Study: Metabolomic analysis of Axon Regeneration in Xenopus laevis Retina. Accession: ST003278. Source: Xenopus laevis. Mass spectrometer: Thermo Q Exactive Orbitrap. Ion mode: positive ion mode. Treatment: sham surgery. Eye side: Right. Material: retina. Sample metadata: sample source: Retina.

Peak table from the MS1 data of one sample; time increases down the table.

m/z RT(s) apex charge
371.091 126 2.4e5 -
210.133 126 2.4e5 -
325.117 126 2.3e5 -
330.315 126 2.3e5 -
652.409 126 2.3e5 -
129.138 126 2.3e5 -
786.474 126 2.3e5 1
481.260 126 2.3e5 -
159.112 126 2.3e5 -
334.286 126 2.3e5 -
387.086 126 2.2e5 -
193.181 126 2.2e5 -
286.310 126 2.2e5 -
462.297 126 2.2e5 -
449.347 126 2.2e5 -
465.260 126 2.1e5 -
71.082 126 2.1e5 -
168.065 126 2.1e5 -
482.404 126 2.1e5 -
172.169 126 2.1e5 -
506.323 126 2.1e5 -
283.174 126 2.1e5 -
394.352 126 2.1e5 -
369.427 126 2.0e5 -
405.260 126 2.0e5 -
302.284 126 2.0e5 -
359.222 126 2.0e5 -
166.086 126 2.0e5 -
428.336 126 2.0e5 -
526.430 126 1.9e5 -
173.078 126 1.9e5 -
495.089 126 1.9e5 -
752.513 126 1.9e5 1
633.296 126 1.8e5 -
90.977 126 1.8e5 -
104.993 126 1.8e5 -
585.287 126 1.8e5 -
144.138 126 1.8e5 -
589.270 126 1.8e5 -
155.154 126 1.7e5 -
74.096 126 1.7e5 -
438.378 126 1.7e5 -
468.388 126 1.7e5 -
729.416 126 1.7e5 -
200.237 126 1.7e5 -
615.325 126 1.7e5 -
444.307 126 1.6e5 -
380.336 126 1.6e5 -
398.240 126 1.6e5 -
512.414 126 1.6e5 -
570.456 126 1.6e5 -
143.118 126 1.6e5 -
141.102 126 1.5e5 -
410.346 126 1.5e5 -
796.539 126 1.5e5 -
404.234 126 1.5e5 -
172.979 126 1.5e5 -
537.615 126 1.5e5 -
117.102 126 1.5e5 -
328.320 126 1.5e5 -
525.287 126 1.5e5 1
405.052 126 1.5e5 -
390.239 126 1.4e5 -
696.435 126 1.4e5 -
108.081 126 1.4e5 -
255.156 126 1.4e5 -
440.409 126 1.4e5 -
156.042 126 1.4e5 -
336.273 126 1.4e5 -
721.347 126 1.4e5 -
130.122 126 1.4e5 -
99.056 126 1.4e5 -
158.117 126 1.4e5 -
830.500 126 1.4e5 -
240.967 126 1.4e5 -
295.087 126 1.4e5 -
276.268 126 1.4e5 -
418.270 126 1.3e5 -
516.388 126 1.3e5 -
362.304 126 1.3e5 -
164.040 126 1.3e5 -
172.133 126 1.3e5 -
286.273 126 1.3e5 -
416.227 126 1.3e5 -
138.091 126 1.2e5 -
556.440 126 1.2e5 -
557.178 126 1.2e5 -
454.372 126 1.2e5 -
220.117 126 1.2e5 -
424.362 126 1.2e5 -
614.482 126 1.2e5 -
669.416 126 1.1e5 -
91.054 126 1.1e5 -
106.065 126 1.1e5 -
309.246 126 1.1e5 -
376.356 126 1.1e5 -
708.509 126 1.1e5 -
366.320 126 1.1e5 -
347.130 126 1.1e5 -
291.216 126 1.1e5 -
